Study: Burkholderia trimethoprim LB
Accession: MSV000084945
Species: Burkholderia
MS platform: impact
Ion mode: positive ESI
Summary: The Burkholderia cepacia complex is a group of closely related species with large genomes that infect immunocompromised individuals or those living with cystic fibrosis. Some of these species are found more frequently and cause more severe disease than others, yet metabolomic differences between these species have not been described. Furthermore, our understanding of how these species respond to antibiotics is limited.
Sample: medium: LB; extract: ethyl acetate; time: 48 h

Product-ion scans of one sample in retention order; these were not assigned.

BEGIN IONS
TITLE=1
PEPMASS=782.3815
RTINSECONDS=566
70.065 3
229.155 6
255.113 17
256.117 4
275.118 5
283.108 100
284.111 17
303.114 18
304.115 3
344.176 10
345.180 3
372.171 9
383.230 4
398.242 13
400.166 4
665.329 14
666.333 6
782.386 14
END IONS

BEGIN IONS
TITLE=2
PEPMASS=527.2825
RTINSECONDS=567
123.066 10
237.148 11
245.103 3
261.098 4
275.113 2
291.145 100
292.148 12
317.161 3
527.284 5
END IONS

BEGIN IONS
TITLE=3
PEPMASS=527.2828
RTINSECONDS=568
123.067 15
230.115 2
237.148 13
245.104 2
261.098 5
275.115 2
291.145 100
292.148 15
317.161 3
376.258 2
527.286 4
END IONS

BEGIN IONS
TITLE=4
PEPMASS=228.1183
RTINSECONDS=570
140.038 11
208.108 40
217.114 100
226.119 13
END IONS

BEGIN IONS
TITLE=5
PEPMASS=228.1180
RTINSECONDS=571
140.038 11
144.044 11
158.049 14
183.083 10
208.108 37
217.114 100
END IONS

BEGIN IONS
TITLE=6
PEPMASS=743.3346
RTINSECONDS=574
70.066 17
207.113 7
227.117 4
235.108 81
236.109 11
255.114 13
263.139 100
264.142 17
296.177 8
324.170 5
364.150 6
398.242 12
743.339 17
END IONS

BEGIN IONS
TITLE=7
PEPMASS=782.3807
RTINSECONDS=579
70.066 6
229.155 10
255.112 16
275.117 12
283.107 100
284.111 17
303.112 38
304.116 7
344.176 24
345.179 5
372.171 16
373.174 4
383.228 8
400.165 7
497.218 3
665.328 15
666.331 5
782.385 23
END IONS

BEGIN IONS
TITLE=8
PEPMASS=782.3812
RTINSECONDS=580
70.066 8
229.155 12
255.113 18
275.118 15
283.108 100
284.111 16
286.176 4
303.113 43
304.116 8
344.176 28
345.179 6
372.171 18
373.174 5
383.229 9
400.166 8
665.330 10
666.333 4
782.387 20
END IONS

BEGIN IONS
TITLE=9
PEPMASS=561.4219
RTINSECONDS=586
95.086 2
109.102 3
120.081 33
121.085 3
166.086 50
167.090 7
224.237 72
225.240 10
270.243 100
271.246 14
292.191 39
293.194 4
END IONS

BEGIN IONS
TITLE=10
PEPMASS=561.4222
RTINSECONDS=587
109.101 5
120.082 35
166.086 56
224.238 70
225.241 11
270.243 100
271.245 17
292.190 35
293.195 7
END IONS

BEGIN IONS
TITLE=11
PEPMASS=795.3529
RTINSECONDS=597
409.174 100
410.179 19
411.192 5
795.360 12
END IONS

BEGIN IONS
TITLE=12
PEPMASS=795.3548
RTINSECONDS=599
409.175 100
410.178 18
411.197 5
795.360 13
END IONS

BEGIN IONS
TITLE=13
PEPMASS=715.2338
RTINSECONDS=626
175.133 3
218.118 3
274.180 5
275.068 6
276.075 4
296.163 9
332.138 100
333.142 18
334.135 33
335.140 4
368.115 30
369.119 9
370.111 21
371.116 3
386.126 6
388.123 4
713.239 3
715.239 8
END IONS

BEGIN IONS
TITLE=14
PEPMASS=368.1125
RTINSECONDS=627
190.123 4
218.119 4
260.044 5
274.180 4
275.068 5
296.161 8
332.138 100
333.142 16
334.135 19
368.116 5
END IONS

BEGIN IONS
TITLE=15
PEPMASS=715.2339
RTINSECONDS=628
117.091 5
175.133 5
274.179 6
275.067 7
276.075 5
296.162 7
297.165 3
332.138 100
333.142 18
334.136 29
368.115 32
369.120 8
370.112 19
371.116 3
386.126 6
388.123 4
713.237 4
715.238 8
END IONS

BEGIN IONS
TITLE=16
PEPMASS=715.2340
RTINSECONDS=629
117.091 29
175.134 20
233.175 14
240.100 4
275.068 8
276.074 5
291.216 4
296.162 12
332.138 100
333.141 18
334.137 26
368.116 32
369.120 7
370.113 20
386.127 7
END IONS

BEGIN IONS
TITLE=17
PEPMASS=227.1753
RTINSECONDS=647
81.071 5
95.086 11
150.055 100
151.058 9
END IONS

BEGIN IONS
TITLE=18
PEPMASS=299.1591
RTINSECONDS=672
252.270 17
253.272 4
299.162 100
END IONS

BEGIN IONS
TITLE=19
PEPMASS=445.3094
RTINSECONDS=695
136.930 11
154.941 6
192.957 10
210.968 5
445.313 100
END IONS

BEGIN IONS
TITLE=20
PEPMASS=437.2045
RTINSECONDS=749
149.024 10
195.012 25
204.017 10
204.980 22
217.054 12
222.991 19
235.063 17
241.004 10
251.074 10
253.075 12
261.042 32
270.100 12
279.053 25
279.107 22
297.065 28
298.132 35
307.138 70
437.208 100
END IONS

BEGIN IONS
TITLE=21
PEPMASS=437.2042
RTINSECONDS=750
177.001 12
186.007 13
195.012 26
204.018 10
204.980 22
217.053 11
222.991 15
235.063 14
241.001 10
253.074 10
261.043 36
270.100 12
279.053 35
279.106 24
297.064 30
298.132 35
307.137 73
437.208 100
END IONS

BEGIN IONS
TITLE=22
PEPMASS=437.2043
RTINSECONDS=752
177.002 10
186.007 13
195.012 19
204.980 18
217.054 11
222.991 12
235.064 13
251.075 9
253.074 8
261.043 33
270.101 9
279.053 27
279.106 22
297.064 26
298.132 33
307.137 72
409.183 9
437.208 100
END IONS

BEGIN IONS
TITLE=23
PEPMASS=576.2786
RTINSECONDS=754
149.023 3
195.013 2
214.038 2
223.044 4
242.070 3
251.075 6
261.043 2
279.107 4
301.141 100
302.144 9
307.138 4
437.209 27
437.710 14
438.212 4
539.196 2
END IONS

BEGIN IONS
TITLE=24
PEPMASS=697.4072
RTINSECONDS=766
120.080 3
166.087 5
348.254 3
639.410 2
697.413 100
END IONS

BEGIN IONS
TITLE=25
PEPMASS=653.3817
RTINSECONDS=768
375.251 19
376.254 4
595.384 5
653.387 100
END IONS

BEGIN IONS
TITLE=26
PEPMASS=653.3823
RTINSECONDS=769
115.087 1
375.250 17
376.254 5
567.277 1
595.382 5
596.387 1
653.386 100
END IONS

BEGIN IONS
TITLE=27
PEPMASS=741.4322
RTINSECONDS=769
683.435 2
741.439 100
END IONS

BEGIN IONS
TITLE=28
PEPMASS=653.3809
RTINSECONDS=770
375.250 16
376.253 4
377.186 1
567.280 1
595.383 5
596.382 2
653.385 100
END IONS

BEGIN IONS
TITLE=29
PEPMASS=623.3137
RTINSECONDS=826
157.013 4
240.039 4
268.071 7
273.098 5
287.096 4
296.102 13
301.130 5
313.130 4
324.132 10
345.138 7
352.163 8
373.170 5
422.205 100
422.706 44
423.208 13
423.248 5
423.710 4
459.188 3
END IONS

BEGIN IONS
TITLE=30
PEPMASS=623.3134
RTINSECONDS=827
157.013 4
259.064 3
268.071 6
273.099 5
287.096 4
296.103 10
301.130 5
313.131 3
324.133 11
345.139 6
352.164 9
373.170 6
422.206 100
422.708 48
423.208 14
423.251 8
423.711 4
423.752 3
END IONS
